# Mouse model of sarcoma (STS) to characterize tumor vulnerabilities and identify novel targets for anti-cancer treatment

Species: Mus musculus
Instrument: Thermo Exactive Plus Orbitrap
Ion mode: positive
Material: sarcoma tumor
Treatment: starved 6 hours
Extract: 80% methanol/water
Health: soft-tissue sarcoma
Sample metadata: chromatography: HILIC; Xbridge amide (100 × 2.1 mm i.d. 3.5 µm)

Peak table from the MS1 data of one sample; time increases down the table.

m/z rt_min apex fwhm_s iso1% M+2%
214.850 8.93 3.7e5 21 - -
232.074 8.93 9.9e4 5 - -
222.824 8.93 7.0e4 17 - -
166.951 8.93 6.7e4 14 - -
201.934 8.93 4.8e4 6 - -
572.761 8.95 1.7e5 16 - -
348.785 8.95 1.7e5 19 - -
276.908 8.95 1.2e5 7 - -
539.764 8.95 1.0e5 15 - -
456.831 8.95 9.2e4 6 - -
448.760 8.95 8.8e4 16 - -
239.917 8.95 7.4e4 14 - -
184.886 8.95 7.3e4 10 - -
756.681 8.95 6.4e4 14 - -
176.889 8.95 6.1e4 3 - -
532.826 8.97 4.7e5 13 - -
617.772 8.97 4.7e5 9 - -
376.929 8.97 4.6e5 16 - -
471.810 8.97 4.2e5 14 - -
388.861 8.97 4.2e5 15 - -
669.764 8.97 3.9e5 9 - -
526.774 8.97 3.7e5 16 - -
176.867 8.97 3.6e5 9 - -
608.719 8.97 3.4e5 16 31 -
454.833 8.97 3.1e5 16 - -
356.855 8.97 3.0e5 19 - -
638.738 8.97 2.8e5 9 - -
552.810 8.97 2.7e5 14 - -
408.806 8.97 2.6e5 15 - -
430.795 8.97 2.5e5 17 - -
632.781 8.97 2.4e5 16 - -
834.692 8.97 2.4e5 10 61 -
785.705 8.97 2.3e5 12 - -
336.872 8.97 2.3e5 15 - -
588.752 8.97 2.3e5 12 - -
748.764 8.97 2.2e5 12 - -
670.734 8.97 2.1e5 15 - -
626.750 8.97 1.9e5 16 - -
652.745 8.97 1.9e5 12 - -
473.809 8.97 1.9e5 14 - -
338.888 8.97 1.8e5 12 - -
833.695 8.97 1.7e5 8 - -
176.865 8.97 1.7e5 9 - -
768.711 8.97 1.6e5 13 - -
688.725 8.97 1.6e5 13 - -
724.726 8.97 1.6e5 13 - -
637.740 8.97 1.5e5 15 - -
611.854 8.97 1.5e5 8 - -
766.238 8.97 1.5e5 7 - -
380.840 8.97 1.4e5 7 - -
276.868 8.97 1.3e5 17 - -
280.866 8.97 1.3e5 13 - -
784.705 8.97 1.1e5 12 - -
489.840 8.97 1.0e5 13 - -
346.910 8.97 9.4e4 6 - -
628.750 8.97 7.6e4 13 - -
312.828 8.97 7.4e4 15 - -
670.859 8.97 7.1e4 8 - -
822.703 8.97 6.6e4 8 - -
726.727 8.97 5.8e4 12 - -
476.905 8.97 4.6e4 14 - -
556.765 8.97 3.1e4 8 - -
86.909 8.99 4.4e5 16 - -
866.715 8.99 4.3e5 8 - -
715.749 8.99 3.9e5 9 - -
708.828 8.99 3.6e5 9 - -
650.787 8.99 2.5e5 13 - -
686.788 8.99 2.5e5 9 - -
332.921 8.99 2.4e5 10 - -
597.805 8.99 2.3e5 8 - -
745.770 8.99 2.3e5 8 - -
722.728 8.99 2.2e5 13 - -
646.793 8.99 2.2e5 8 - -
490.834 8.99 2.1e5 12 - -
806.806 8.99 2.0e5 7 - -
813.726 8.99 2.0e5 7 - -
662.792 8.99 1.9e5 8 - -
310.829 8.99 1.8e5 19 - -
182.889 8.99 1.7e5 16 - -
236.903 8.99 1.6e5 12 - -
737.715 8.99 1.6e5 6 - -
846.741 8.99 1.5e5 10 - -
697.283 8.99 1.5e5 9 - -
74.084 8.99 1.4e5 6 - -
332.927 8.99 1.3e5 8 - -
618.275 8.99 1.3e5 7 - -
750.721 8.99 1.3e5 9 - -
588.861 8.99 1.2e5 12 - -
718.248 8.99 1.2e5 6 93 -
765.239 8.99 1.2e5 7 - -
816.225 8.99 1.0e5 7 117 -
848.699 8.99 1.0e5 9 - -
716.252 8.99 1.0e5 7 - -
800.713 8.99 9.6e4 7 - -
658.705 8.99 9.1e4 14 - -
750.762 8.99 8.9e4 7 - -
83.722 8.99 8.9e4 12 - -
782.765 8.99 8.2e4 7 - -
518.830 8.99 7.9e4 7 - -
132.211 8.99 7.7e4 7 - -
248.933 8.99 7.7e4 16 - -
554.769 8.99 7.2e4 13 - -
84.970 8.99 6.6e4 5 - -
672.738 8.99 4.5e4 6 - -
660.754 8.99 3.6e4 12 - -
710.788 9.01 2.0e5 8 - -
138.932 9.01 1.3e5 7 - -
793.758 9.01 1.3e5 3 - -
810.762 9.01 1.1e5 6 - -
590.747 9.01 1.0e5 9 - -
236.906 9.01 1.0e5 12 - -
760.768 9.01 9.4e4 7 - -
566.814 9.01 7.9e4 7 - -
282.863 9.01 6.2e4 13 - -
850.697 9.01 4.4e4 9 - -
583.280 9.01 4.4e4 21 - -
716.748 9.03 4.7e5 10 74 24
136.933 9.03 4.7e5 10 - -
392.907 9.03 4.5e5 17 - -
696.781 9.03 4.4e5 8 - -
684.787 9.03 4.4e5 10 - -
767.741 9.03 3.8e5 8 - -
612.849 9.03 3.7e5 9 - -
376.825 9.03 3.7e5 14 - -
695.781 9.03 3.3e5 8 - -
697.780 9.03 3.3e5 7 31 -
416.855 9.03 3.2e5 12 - -
647.793 9.03 3.2e5 7 63 -
815.725 9.03 3.0e5 8 41 -
706.695 9.03 3.0e5 16 - -
234.902 9.03 2.9e5 13 - -
83.222 9.03 2.9e5 12 - -
572.781 9.03 2.9e5 12 - -
176.883 9.03 2.9e5 19 - -
687.727 9.03 2.5e5 9 - -
589.750 9.03 2.2e5 13 59 -
446.762 9.03 2.1e5 16 - -
710.827 9.03 2.0e5 7 - -
588.811 9.03 2.0e5 12 - -
77.927 9.03 2.0e5 15 - -
708.696 9.03 1.9e5 15 - -
744.771 9.03 1.9e5 5 - -
598.805 9.03 1.9e5 6 49 -
80.533 9.03 1.8e5 5 - -
334.914 9.03 1.8e5 9 - -
702.737 9.03 1.6e5 8 - -
805.674 9.03 1.6e5 8 - -
378.843 9.03 1.6e5 10 - -
572.883 9.03 1.6e5 7 - -
136.951 9.03 1.6e5 12 - -
564.815 9.03 1.5e5 7 - -
712.786 9.03 1.4e5 9 - -
717.250 9.03 1.4e5 6 - -
808.803 9.03 1.4e5 7 - -
474.907 9.03 1.4e5 13 - -
619.272 9.03 1.4e5 9 - -
506.783 9.03 1.3e5 9 - -
808.765 9.03 1.3e5 8 - -
794.757 9.03 1.2e5 6 - -
394.905 9.03 1.2e5 16 - -
124.923 9.03 1.2e5 17 - -
795.757 9.03 1.2e5 5 - -
815.226 9.03 1.1e5 8 - -
864.215 9.03 1.1e5 6 - -
843.747 9.03 1.0e5 7 - -
880.742 9.03 1.0e5 5 - -
554.809 9.03 9.9e4 14 - -
616.808 9.03 9.8e4 7 - -
689.725 9.03 9.3e4 8 - -
696.282 9.03 8.5e4 7 - -
614.849 9.03 8.3e4 8 - -
788.698 9.03 8.1e4 9 - -
574.882 9.03 7.6e4 5 - -
219.893 9.03 7.4e4 7 - -
317.869 9.03 5.7e4 6 - -
533.831 9.03 4.8e4 12 - -
712.825 9.03 4.6e4 5 - -
322.875 9.03 4.2e4 7 - -
368.862 9.03 3.9e4 7 - -
107.717 9.03 3.9e4 8 - -
121.916 9.03 3.8e4 9 - -
476.819 9.03 3.2e4 7 - -
806.673 9.05 3.9e5 10 - -
474.803 9.05 3.8e5 15 - -
373.833 9.05 3.7e5 15 - -
624.750 9.05 3.4e5 15 - -
814.726 9.05 3.0e5 9 - -
736.716 9.05 2.2e5 12 - -
136.932 9.05 2.1e5 13 - -
610.718 9.05 2.0e5 16 - -
686.728 9.05 1.9e5 13 53 -
136.958 9.05 1.8e5 8 - -
390.859 9.05 1.8e5 14 - -
735.717 9.05 1.8e5 10 - -
490.884 9.05 1.7e5 14 - -
786.703 9.05 1.6e5 12 - -
94.931 9.05 1.5e5 14 - -
418.854 9.05 1.3e5 12 - -
604.760 9.05 1.3e5 13 - -
664.790 9.05 1.3e5 9 - -
